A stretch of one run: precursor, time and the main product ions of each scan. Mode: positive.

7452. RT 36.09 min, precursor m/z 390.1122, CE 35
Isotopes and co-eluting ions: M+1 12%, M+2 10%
main peaks (above 10% of base peak): m/z 308.0677 333.3785 334.8619 343.2184 345.2186 357.6801 368.9659 371.4395 372.2102 374.9579
other peaks (below 10%): m/z 309.9465 317.1500 361.7816 375.9139

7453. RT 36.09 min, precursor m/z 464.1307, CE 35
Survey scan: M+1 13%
main peaks (above 10% of base peak): m/z 195.0960 298.2632 344.7127 395.7408 409.2140 418.1933 419.0261 423.1066 430.9666 440.4861 445.5189 446.2459 449.1912 454.8480

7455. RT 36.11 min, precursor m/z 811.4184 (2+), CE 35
main peaks (above 10% of base peak): m/z 666.1251 679.8915 680.6162 722.6210 736.6042 737.6097 788.1356 1164.5634
other peaks (below 10%): m/z 727.8898 793.1913 794.0406 1065.4717 1165.5454 1221.6189

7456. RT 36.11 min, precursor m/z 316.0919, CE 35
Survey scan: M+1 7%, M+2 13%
main peaks (above 10% of base peak): m/z 261.0208 275.0283 280.3376 297.1838 298.1446 307.9863
other peaks (below 10%): m/z 244.0111 250.8018 270.0710 273.2781 278.8392 284.2662 288.0776

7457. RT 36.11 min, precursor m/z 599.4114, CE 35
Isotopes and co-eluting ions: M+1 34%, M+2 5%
main peaks (above 10% of base peak): m/z 203.1868 221.1349 247.2910 299.2405 391.3235 419.3254 427.2811 507.3549 563.4523 581.3714
other peaks (below 10%): m/z 207.2134 209.1759 373.2697 413.3795

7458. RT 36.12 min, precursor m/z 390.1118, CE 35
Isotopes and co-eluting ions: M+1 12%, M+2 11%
main peaks (above 10% of base peak): m/z 207.1877 308.0070 317.3276 322.3879 344.0684 346.0864 349.2711 353.2053 354.2432 371.3567 372.4092 375.0437 376.1102 386.2014

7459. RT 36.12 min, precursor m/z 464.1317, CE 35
main peaks (above 10% of base peak): m/z 195.1985 275.8611 407.9167 417.9756 421.0027 422.9706 426.9741 432.3112 436.3259 441.4329 445.3275 446.2108 446.9192 448.8131

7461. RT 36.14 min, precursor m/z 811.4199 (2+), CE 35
main peaks (above 10% of base peak): m/z 666.1004 680.0798 681.0361 722.3908 723.1210 736.3271 737.0555 788.1677 793.2166 1065.4718 1164.5510 1165.5944 1221.5371
other peaks (below 10%): m/z 1222.6436

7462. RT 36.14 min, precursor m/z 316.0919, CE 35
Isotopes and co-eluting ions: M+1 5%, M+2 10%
main peaks (above 10% of base peak): m/z 251.1801 261.0449 273.3152 274.9834 280.2722 298.2125 306.9344 307.7844
other peaks (below 10%): m/z 133.0135 241.1344 284.1931 287.7130 289.9327 301.8465

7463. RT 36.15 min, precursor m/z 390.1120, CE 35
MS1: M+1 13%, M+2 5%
main peaks (above 10% of base peak): m/z 149.1700 282.1971 297.0813 298.0495 308.0076 321.9695 326.1927 340.9865 344.1239 348.9879 354.0835 372.1640 374.9420 376.0032

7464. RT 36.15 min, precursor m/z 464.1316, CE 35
main peaks (above 10% of base peak): m/z 209.1100 211.2596 349.1647 382.9459 393.3960 418.0210 420.2171 420.9944 422.9073 440.8081 445.5293 446.3640 447.9724 454.8845

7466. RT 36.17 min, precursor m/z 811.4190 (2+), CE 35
main peaks (above 10% of base peak): m/z 680.1057 722.6364 736.6019 737.5777 788.1661 1164.5558
other peaks (below 10%): m/z 665.8254 666.5551 681.0714 727.6794 793.1812 1065.4525 1165.5991 1221.5902

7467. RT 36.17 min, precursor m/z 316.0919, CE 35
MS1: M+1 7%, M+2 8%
main peaks (above 10% of base peak): m/z 224.1579 261.0054 273.0056 275.1162 280.2863 288.0880 293.6794 298.2851
other peaks (below 10%): m/z 106.1192 151.0044 274.1283 283.9595 287.2349 307.3655

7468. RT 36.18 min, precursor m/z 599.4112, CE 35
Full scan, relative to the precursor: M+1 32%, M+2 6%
main peaks (above 10% of base peak): m/z 203.1831 221.0989 247.1613 299.3042 391.2963 419.3637 427.4485 507.3610 581.4219
other peaks (below 10%): m/z 207.2019 287.1639 441.4135 453.3298 563.5223

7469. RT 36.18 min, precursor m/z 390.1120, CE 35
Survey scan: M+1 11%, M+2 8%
main peaks (above 10% of base peak): m/z 277.3015 308.1207 308.8426 316.2036 322.1288 331.2172 333.1090 349.1432 356.8484 361.4192 371.1688 372.2434 375.0438 376.0300

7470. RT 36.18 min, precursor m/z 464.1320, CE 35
main peaks (above 10% of base peak): m/z 282.2289 309.0487 405.0794 415.0109 418.4229 420.9294 422.7137 427.4301 433.4232 441.9548 445.9798 448.2229 449.0495 454.7973

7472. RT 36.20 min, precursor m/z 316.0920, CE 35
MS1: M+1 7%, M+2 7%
main peaks (above 10% of base peak): m/z 261.0475 280.2420 288.2852 298.2079
other peaks (below 10%): m/z 151.1666 263.2825 273.1208 274.9858 285.2292 307.6744

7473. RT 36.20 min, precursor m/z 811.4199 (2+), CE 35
main peaks (above 10% of base peak): m/z 666.1157 680.1042 680.9835 722.7003 736.5922 737.4199 788.1177 1164.5718
other peaks (below 10%): m/z 728.1111 793.7339 1065.4314 1165.6000 1221.5884 1222.6572

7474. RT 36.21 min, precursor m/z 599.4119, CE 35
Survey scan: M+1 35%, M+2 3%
main peaks (above 10% of base peak): m/z 203.1036 221.1665 247.1622 299.2292 391.4087 427.2516 507.4112 581.5189
other peaks (below 10%): m/z 207.2062 209.2207 211.2598 373.3082 543.1756 563.4594

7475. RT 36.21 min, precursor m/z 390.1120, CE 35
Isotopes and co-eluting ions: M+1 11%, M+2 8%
main peaks (above 10% of base peak): m/z 165.1853 308.0744 309.1466 319.2406 321.8810 344.2818 357.2786 360.3910 361.2841 362.4226 372.1757 375.1103 375.8398 381.3087

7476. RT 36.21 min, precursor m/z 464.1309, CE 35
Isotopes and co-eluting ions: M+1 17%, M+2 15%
main peaks (above 10% of base peak): m/z 194.9961 208.2470 333.2803 379.4407 421.2126 426.2650 427.9442 432.7144 445.2114 446.3082 447.5031 449.0182 449.9077 456.3673

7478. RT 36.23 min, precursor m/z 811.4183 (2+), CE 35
main peaks (above 10% of base peak): m/z 666.1349 679.8489 680.5400 722.6912 736.6008 737.3990 788.1144 1164.5887 1165.5905
other peaks (below 10%): m/z 727.6002 793.2267 801.7166 1065.4292 1221.5758

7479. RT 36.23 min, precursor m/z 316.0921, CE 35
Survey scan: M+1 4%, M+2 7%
main peaks (above 10% of base peak): m/z 261.0526 272.9995 274.9923 280.2912 298.2487
other peaks (below 10%): m/z 215.0799 252.8938 260.1467 263.3121 279.0937 284.2747 288.2244 295.1868 307.7008

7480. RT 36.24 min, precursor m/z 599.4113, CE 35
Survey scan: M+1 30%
main peaks (above 10% of base peak): m/z 203.0785 221.1568 247.2491 299.1924 391.3627 419.2803 427.2892 507.4805 581.4475
other peaks (below 10%): m/z 365.1297 373.3677 506.8371 543.3768 563.4363

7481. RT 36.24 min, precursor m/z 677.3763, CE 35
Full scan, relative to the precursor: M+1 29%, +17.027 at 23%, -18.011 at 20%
main peaks (above 10% of base peak): m/z 548.4327 559.0095 659.2673
other peaks (below 10%): m/z 451.0189 559.8527 566.5577 577.4213 630.6275 631.2575 645.0904 658.4153 661.0300 662.8779 665.5546

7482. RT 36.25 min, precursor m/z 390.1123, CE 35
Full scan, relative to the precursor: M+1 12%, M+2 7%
main peaks (above 10% of base peak): m/z 165.0243 252.0674 290.0821 308.1189 333.9944 339.3563 349.0530 354.2713 365.0036 371.2113 372.2705 373.8320 375.0049 376.0538

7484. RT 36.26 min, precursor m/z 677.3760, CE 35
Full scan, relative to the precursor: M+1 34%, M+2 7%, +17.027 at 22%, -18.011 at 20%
main peaks (above 10% of base peak): m/z 455.2354 505.3588 519.1033 523.2983 558.8998 559.5031 630.3327 633.1190 634.7737 641.1220 658.5671 659.2564 661.7371 663.0284

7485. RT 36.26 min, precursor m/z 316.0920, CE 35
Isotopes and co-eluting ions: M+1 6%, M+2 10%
main peaks (above 10% of base peak): m/z 260.8943 263.1670 273.2425 280.2892 298.0854
other peaks (below 10%): m/z 288.1919 308.1381

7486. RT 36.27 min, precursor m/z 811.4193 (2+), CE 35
main peaks (above 10% of base peak): m/z 666.1114 679.8591 680.6353 722.6991 736.3575 737.0601 787.8332 788.6302 793.1592 801.7932 1065.4797 1164.5140 1165.5692 1221.6113

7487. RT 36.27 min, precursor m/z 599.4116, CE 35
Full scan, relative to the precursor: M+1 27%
main peaks (above 10% of base peak): m/z 203.1828 221.1069 247.2554 299.2965 391.2789 419.4042 427.4086 507.2756 581.2861
other peaks (below 10%): m/z 209.1583 365.3066 373.3001 453.3924 563.4351

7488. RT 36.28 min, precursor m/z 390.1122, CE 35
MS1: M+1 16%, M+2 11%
main peaks (above 10% of base peak): m/z 236.8434 264.2701 286.1667 298.0985 307.8197 316.2029 318.1830 331.0945 343.2308 344.0959 354.2806 368.9275 371.8891 375.1786

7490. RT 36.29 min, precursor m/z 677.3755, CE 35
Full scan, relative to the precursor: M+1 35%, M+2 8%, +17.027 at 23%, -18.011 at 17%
main peaks (above 10% of base peak): m/z 558.9446 559.8890 575.8255 631.3402 658.5462 659.1994
other peaks (below 10%): m/z 353.4008 368.7541 413.1591 497.1629 515.0520 580.3536 618.5090 661.2801

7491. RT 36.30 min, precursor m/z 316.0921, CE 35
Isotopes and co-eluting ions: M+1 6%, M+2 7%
main peaks (above 10% of base peak): m/z 280.3173 298.0885
other peaks (below 10%): m/z 261.1740 263.1907 274.1716

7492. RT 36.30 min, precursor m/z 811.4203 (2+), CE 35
main peaks (above 10% of base peak): m/z 680.1188 736.6086 737.6353 788.1298 1164.5574
other peaks (below 10%): m/z 665.8201 666.4936 681.0835 722.4001 723.1331 793.2495 1065.5359 1165.5859 1221.6208

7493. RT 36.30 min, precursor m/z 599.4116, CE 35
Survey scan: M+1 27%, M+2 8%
main peaks (above 10% of base peak): m/z 203.1652 221.1428 299.2086 391.2997 419.3714 427.3243 507.4587 581.3911
other peaks (below 10%): m/z 247.1223 287.2716 365.2454 373.2395 506.6609 563.2849

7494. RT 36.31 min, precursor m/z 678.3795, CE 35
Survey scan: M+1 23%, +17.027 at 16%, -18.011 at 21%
main peaks (above 10% of base peak): m/z 365.2710 516.1364 548.6784 559.0312 559.7543 573.4109 574.3137 616.3538 627.7529 632.0682 646.7779 660.2585 661.4455 662.8610

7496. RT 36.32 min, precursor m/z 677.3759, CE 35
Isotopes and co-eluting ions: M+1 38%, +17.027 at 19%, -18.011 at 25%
main peaks (above 10% of base peak): m/z 353.1523 437.2028 523.2596 549.4893 554.9054 558.8317 559.6190 566.1585 573.4783 618.6373 631.0063 658.4713 659.3096 661.3937

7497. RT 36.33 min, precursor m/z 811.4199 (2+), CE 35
main peaks (above 10% of base peak): m/z 666.1204 680.0742 681.0430 722.6244 736.5977 737.5823 788.1242 1164.5481
other peaks (below 10%): m/z 727.6215 793.6246 801.6901 1065.5492 1165.5547 1221.5322

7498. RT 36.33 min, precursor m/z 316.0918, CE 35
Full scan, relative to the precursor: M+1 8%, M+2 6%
main peaks (above 10% of base peak): m/z 263.2742 280.3201 298.1225
other peaks (below 10%): m/z 261.0205 288.1966

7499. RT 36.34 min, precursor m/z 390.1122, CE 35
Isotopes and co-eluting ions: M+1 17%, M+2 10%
main peaks (above 10% of base peak): m/z 307.9814 322.1700 326.2839 335.0853 343.0299 346.2226 349.0339 361.9716 366.7719 371.6772 374.7742 376.1227 381.3975 387.9901

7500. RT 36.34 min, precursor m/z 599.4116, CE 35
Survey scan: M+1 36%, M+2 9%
main peaks (above 10% of base peak): m/z 203.2251 221.0984 299.3034 391.2588 419.3555 427.3511 507.2382 581.3503
other peaks (below 10%): m/z 207.0788 209.2444 211.1930 247.1519 525.4727 563.4252

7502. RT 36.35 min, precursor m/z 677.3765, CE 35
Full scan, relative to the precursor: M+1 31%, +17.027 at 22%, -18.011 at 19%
main peaks (above 10% of base peak): m/z 442.7067 548.8117 558.7855 559.6930 641.1730 649.8062 659.4150
other peaks (below 10%): m/z 522.8163 574.9305 631.0428 631.9371 642.1082 646.8635 649.0104

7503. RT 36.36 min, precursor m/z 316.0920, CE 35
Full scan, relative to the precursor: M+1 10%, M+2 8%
main peaks (above 10% of base peak): m/z 263.2534 280.2603 298.1544
other peaks (below 10%): m/z 260.9947

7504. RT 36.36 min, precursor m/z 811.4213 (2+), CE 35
main peaks (above 10% of base peak): m/z 666.1044 680.1015 681.0091 722.5948 736.3260 737.0641 788.1732 793.2045 801.7838 1065.4775 1164.5576 1165.5441
other peaks (below 10%): m/z 793.9567 1221.5613

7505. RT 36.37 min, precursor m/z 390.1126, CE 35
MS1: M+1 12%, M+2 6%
main peaks (above 10% of base peak): m/z 165.1056 281.1928 307.9427 318.1019 333.9064 334.9575 346.2222 354.2873 361.6543 371.2664 372.2596 373.7661 375.0440 380.6743

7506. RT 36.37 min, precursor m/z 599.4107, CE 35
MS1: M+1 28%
main peaks (above 10% of base peak): m/z 203.1888 221.2117 299.2402 391.3725 419.2021 427.4224 506.8021 507.4171 581.4019
other peaks (below 10%): m/z 209.1730 247.2005 365.1510 441.3628 543.3542

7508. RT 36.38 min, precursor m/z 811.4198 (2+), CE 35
main peaks (above 10% of base peak): m/z 666.0916 680.0944 722.6934 736.5803 737.5422 788.5982 1164.5211 1165.5198
other peaks (below 10%): m/z 681.0435 787.9044 793.5853 801.6769 1065.5571 1221.6611

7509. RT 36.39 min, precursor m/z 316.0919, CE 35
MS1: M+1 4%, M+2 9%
main peaks (above 10% of base peak): m/z 263.3317 280.3090 298.1302

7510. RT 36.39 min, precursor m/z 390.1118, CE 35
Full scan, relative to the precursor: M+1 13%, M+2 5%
main peaks (above 10% of base peak): m/z 190.1618 297.8669 308.0847 333.9451 343.1682 344.0974 345.2742 354.2320 361.2203 362.3208 371.3783 372.3099 375.0719 376.1656

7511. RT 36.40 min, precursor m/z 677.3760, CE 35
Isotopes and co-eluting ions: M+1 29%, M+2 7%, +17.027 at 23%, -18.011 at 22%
main peaks (above 10% of base peak): m/z 558.6581 573.1656 630.3532 659.0403 664.7847
other peaks (below 10%): m/z 393.1785 437.9756 617.4993 618.5684 623.4484 631.1671 641.3713 646.4155 649.7920

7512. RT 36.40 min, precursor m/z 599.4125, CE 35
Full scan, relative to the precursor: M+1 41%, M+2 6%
main peaks (above 10% of base peak): m/z 203.1843 207.2330 221.1960 247.2488 299.2735 391.3235 419.3858 427.2708 506.8579 507.5231 563.3503 581.3584
other peaks (below 10%): m/z 365.2659 441.3278

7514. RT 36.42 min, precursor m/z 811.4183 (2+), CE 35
main peaks (above 10% of base peak): m/z 680.0565 680.9824 722.4372 736.5840 737.5314 788.1487 1164.5771 1165.5610
other peaks (below 10%): m/z 665.7712 666.5737 723.2681 793.2367 801.7617 1221.5454

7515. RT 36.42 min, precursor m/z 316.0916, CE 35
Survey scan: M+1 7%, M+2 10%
main peaks (above 10% of base peak): m/z 263.3053 280.3095 298.1118

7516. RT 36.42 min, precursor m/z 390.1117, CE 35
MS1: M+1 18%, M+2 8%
main peaks (above 10% of base peak): m/z 164.0312 180.2109 190.1811 308.0188 321.9901 343.0464 348.2244 348.8762 368.9885 371.2705 372.3246 375.1214 375.9381 380.6605

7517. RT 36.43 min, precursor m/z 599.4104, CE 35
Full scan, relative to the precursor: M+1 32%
main peaks (above 10% of base peak): m/z 203.1649 221.1936 299.1964 391.2518 427.3144 507.3961 581.3339
other peaks (below 10%): m/z 211.2105 247.1787 365.3235 419.3368 453.3965 525.4443 563.3560

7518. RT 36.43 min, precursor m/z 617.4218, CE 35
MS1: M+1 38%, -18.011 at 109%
main peaks (above 10% of base peak): m/z 221.2278 525.3450 599.3621
other peaks (below 10%): m/z 233.2389 364.2642 391.2427 581.4062

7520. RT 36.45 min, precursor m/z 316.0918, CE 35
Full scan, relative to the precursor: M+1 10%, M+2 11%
main peaks (above 10% of base peak): m/z 263.2212 280.3328 298.1202

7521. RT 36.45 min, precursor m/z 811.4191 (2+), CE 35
main peaks (above 10% of base peak): m/z 666.0949 680.0866 680.8779 722.6226 736.3486 737.0661 788.1358 1065.3958 1164.5894 1165.5796 1221.5518
other peaks (below 10%): m/z 727.9171 793.3995 794.1020

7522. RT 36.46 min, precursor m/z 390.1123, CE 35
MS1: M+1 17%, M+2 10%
main peaks (above 10% of base peak): m/z 307.9794 315.2714 321.8099 328.3409 343.8430 347.1180 358.7236 366.8882 371.2721 372.2909 373.1706 374.8427 375.9595 381.8739

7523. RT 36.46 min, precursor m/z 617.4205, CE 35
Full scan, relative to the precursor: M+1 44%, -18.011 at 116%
main peaks (above 10% of base peak): m/z 525.3641 599.3387
other peaks (below 10%): m/z 221.1700 511.3797 581.3924

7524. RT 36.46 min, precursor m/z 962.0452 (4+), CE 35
main peaks (above 10% of base peak): m/z 473.1327 572.0974 817.3965 846.3572 879.4149 917.1323 1003.9570 1037.5201 1091.4178 1092.0520 1118.4677 1124.9116 1162.6823 1209.2631

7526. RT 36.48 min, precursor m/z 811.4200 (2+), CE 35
main peaks (above 10% of base peak): m/z 666.0877 680.1002 736.6263 737.5880 788.1390 1164.6345
other peaks (below 10%): m/z 681.1335 722.6686 793.1511 801.6330 1065.5009 1165.6155 1221.6082

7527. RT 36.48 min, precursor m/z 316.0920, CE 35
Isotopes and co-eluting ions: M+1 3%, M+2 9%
main peaks (above 10% of base peak): m/z 151.0459 260.9673 263.2407 273.1977 279.1403 287.1618 288.3123 298.2245
other peaks (below 10%): m/z 172.9286 259.2318 270.2409 294.8250 299.2388 302.7998

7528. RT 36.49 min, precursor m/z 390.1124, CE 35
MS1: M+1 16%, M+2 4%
main peaks (above 10% of base peak): m/z 164.1756 218.7669 307.9908 318.2036 322.2393 334.9814 348.0361 349.1543 353.7752 358.2607 371.4338 374.8340 375.9863 380.7027

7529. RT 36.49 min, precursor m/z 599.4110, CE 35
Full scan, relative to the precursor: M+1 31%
main peaks (above 10% of base peak): m/z 203.1453 221.1129 247.2635 299.2412 391.3725 419.2283 427.4057 507.4294 581.3895
other peaks (below 10%): m/z 211.2375 365.4412 373.3544 453.4396 563.4459

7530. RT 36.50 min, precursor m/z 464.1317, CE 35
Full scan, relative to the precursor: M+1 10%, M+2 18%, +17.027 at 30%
main peaks (above 10% of base peak): m/z 194.8781 210.9408 344.1540 371.9022 400.1427 418.3283 423.0998 427.3825 430.9124 435.9438 440.5045 445.1987 446.1895 448.9071

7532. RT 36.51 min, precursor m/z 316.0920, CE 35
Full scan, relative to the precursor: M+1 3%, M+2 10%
main peaks (above 10% of base peak): m/z 261.0314 263.2676 272.9828 280.3070 298.3120
other peaks (below 10%): m/z 279.1567 307.1542

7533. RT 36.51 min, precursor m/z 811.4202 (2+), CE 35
main peaks (above 10% of base peak): m/z 680.1105 722.7432 736.5974 737.6584 788.1057 1164.5253 1165.5481
other peaks (below 10%): m/z 665.8469 681.0397 727.7374 793.5424 1065.4993 1221.5173 1222.5472

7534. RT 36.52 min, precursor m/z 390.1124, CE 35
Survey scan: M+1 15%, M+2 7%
main peaks (above 10% of base peak): m/z 190.1538 268.0626 308.0615 321.9751 343.1695 344.1444 345.8780 361.1825 366.0846 371.2551 372.2533 374.9950 375.8524 380.8430

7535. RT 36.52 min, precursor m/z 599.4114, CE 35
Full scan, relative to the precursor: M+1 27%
main peaks (above 10% of base peak): m/z 203.2043 221.1938 247.2672 299.3372 391.3613 427.3086 507.4453 581.3419
other peaks (below 10%): m/z 207.1905 209.2010 211.2317 373.4169 419.3290 563.3994

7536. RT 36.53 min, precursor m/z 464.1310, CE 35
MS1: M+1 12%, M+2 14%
main peaks (above 10% of base peak): m/z 193.1877 195.1120 209.0902 377.7287 404.4239 407.9667 417.1870 418.2004 422.9623 428.9112 445.3205 446.1898 447.8662 449.6682

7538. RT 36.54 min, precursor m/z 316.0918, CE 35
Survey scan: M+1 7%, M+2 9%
main peaks (above 10% of base peak): m/z 263.3126 280.2368 298.1228

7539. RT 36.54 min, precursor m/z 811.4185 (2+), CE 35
main peaks (above 10% of base peak): m/z 666.0834 680.1275 722.6098 736.6052 737.5805 788.1862 1164.5647 1165.5234
other peaks (below 10%): m/z 681.1138 723.6240 793.2526 1065.5303 1166.5884 1221.5042

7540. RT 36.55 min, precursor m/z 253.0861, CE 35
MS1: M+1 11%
main peaks (above 10% of base peak): m/z 129.0240 151.0992 238.2300
other peaks (below 10%): m/z 179.1936 197.2335 207.2173 225.1871 239.0512

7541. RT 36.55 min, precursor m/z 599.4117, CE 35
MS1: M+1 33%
main peaks (above 10% of base peak): m/z 203.0946 221.1999 247.2533 299.2148 365.3535 391.2717 427.2830 507.2501 563.3875 581.3231
other peaks (below 10%): m/z 207.2184 211.1736 419.4479 453.3896

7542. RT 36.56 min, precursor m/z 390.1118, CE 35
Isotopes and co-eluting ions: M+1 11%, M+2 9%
main peaks (above 10% of base peak): m/z 165.0220 277.0848 298.0794 307.9565 327.3195 334.2053 344.1151 353.1473 354.3491 367.6881 371.3275 372.3267 374.9006 375.9137

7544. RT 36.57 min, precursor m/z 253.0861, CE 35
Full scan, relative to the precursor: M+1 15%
main peaks (above 10% of base peak): m/z 129.1448 151.1197 238.0122
other peaks (below 10%): m/z 165.0239 167.1712 179.2198 225.1830 235.2633 238.9535

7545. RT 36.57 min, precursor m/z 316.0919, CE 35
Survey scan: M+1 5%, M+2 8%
main peaks (above 10% of base peak): m/z 162.1952 234.2828 242.1647 250.0675 255.2277 261.0718 262.9210 265.0993 275.0942 288.1035 297.3237 298.3276 301.3586 308.0807

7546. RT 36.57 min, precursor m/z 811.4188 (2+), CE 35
main peaks (above 10% of base peak): m/z 666.0323 680.0643 736.5880 737.5187 787.8765 1164.6101
other peaks (below 10%): m/z 680.9984 722.3547 723.0726 788.4969 793.1251 801.7285 1065.5029 1165.6367

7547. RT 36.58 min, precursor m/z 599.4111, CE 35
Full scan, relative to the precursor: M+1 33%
main peaks (above 10% of base peak): m/z 203.2134 221.2290 247.2178 299.1804 391.2931 419.2700 427.2183 507.3697 581.3927
other peaks (below 10%): m/z 207.0967 209.2465 365.2983 525.5902 563.4999

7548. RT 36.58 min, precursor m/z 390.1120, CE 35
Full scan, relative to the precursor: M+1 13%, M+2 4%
main peaks (above 10% of base peak): m/z 307.9954 321.9929 325.7830 344.2429 346.1781 349.1085 353.3806 354.2565 358.8159 364.1307 371.2424 372.4041 374.7875 375.9275

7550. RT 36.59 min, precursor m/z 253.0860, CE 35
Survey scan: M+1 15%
main peaks (above 10% of base peak): m/z 151.0502 238.1641
other peaks (below 10%): m/z 129.0273 152.0868 225.1567 239.1578

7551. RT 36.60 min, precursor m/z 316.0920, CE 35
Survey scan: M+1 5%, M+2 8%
main peaks (above 10% of base peak): m/z 263.2180 298.0762
other peaks (below 10%): m/z 261.0088

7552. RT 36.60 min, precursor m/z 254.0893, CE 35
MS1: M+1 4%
main peaks (above 10% of base peak): m/z 130.1286 151.1013 152.0874 238.2794 239.2416
other peaks (below 10%): m/z 153.0892 166.0021 226.2283

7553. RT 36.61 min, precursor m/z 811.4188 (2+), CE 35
main peaks (above 10% of base peak): m/z 666.0270 680.1360 736.6344 737.5586 788.6181 1164.5488
other peaks (below 10%): m/z 681.0427 722.4428 723.1467 787.8774 793.1843 1065.4788 1165.5574 1221.5798

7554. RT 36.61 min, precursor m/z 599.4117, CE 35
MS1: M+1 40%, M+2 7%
main peaks (above 10% of base peak): m/z 203.2051 221.2246 247.1719 299.2946 391.4294 427.2819 507.3867 581.4434
other peaks (below 10%): m/z 281.2363 287.2061 365.4018 373.1829 419.3778 563.4129

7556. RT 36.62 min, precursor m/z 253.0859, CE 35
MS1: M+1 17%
main peaks (above 10% of base peak): m/z 129.1686 151.1193 225.2677 238.1006 239.1344
other peaks (below 10%): m/z 152.0872

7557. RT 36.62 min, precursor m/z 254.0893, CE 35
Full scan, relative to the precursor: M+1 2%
main peaks (above 10% of base peak): m/z 151.0537 152.1426 226.0607 239.2479
other peaks (below 10%): m/z 104.1408 129.0434 130.1651 180.2215 238.0844

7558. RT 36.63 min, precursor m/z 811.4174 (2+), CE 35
main peaks (above 10% of base peak): m/z 665.8322 666.6154 679.8981 680.5737 722.6755 736.3372 737.0033 788.1929 793.5109 1065.5988 1164.5819 1165.5317
other peaks (below 10%): m/z 801.7919 1221.5848

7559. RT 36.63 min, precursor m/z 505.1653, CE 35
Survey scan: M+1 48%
main peaks (above 10% of base peak): m/z 253.1740 283.0703 447.1662 459.0427 473.1246 486.2855 487.1749 488.5025 489.1201 490.0701 490.9676
other peaks (below 10%): m/z 303.0328 337.0948 442.1291

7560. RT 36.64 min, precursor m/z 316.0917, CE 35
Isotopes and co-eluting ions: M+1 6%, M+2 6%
main peaks (above 10% of base peak): m/z 280.2889 298.1105
other peaks (below 10%): m/z 261.0135 263.2193

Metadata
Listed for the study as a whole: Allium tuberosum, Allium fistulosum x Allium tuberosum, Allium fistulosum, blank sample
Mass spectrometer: LTQ-FT (Thermo Fisher Scientific)
Sample: cultivar: Kinumidori; organism: Allium tuberosum; tissue: leaf
Study: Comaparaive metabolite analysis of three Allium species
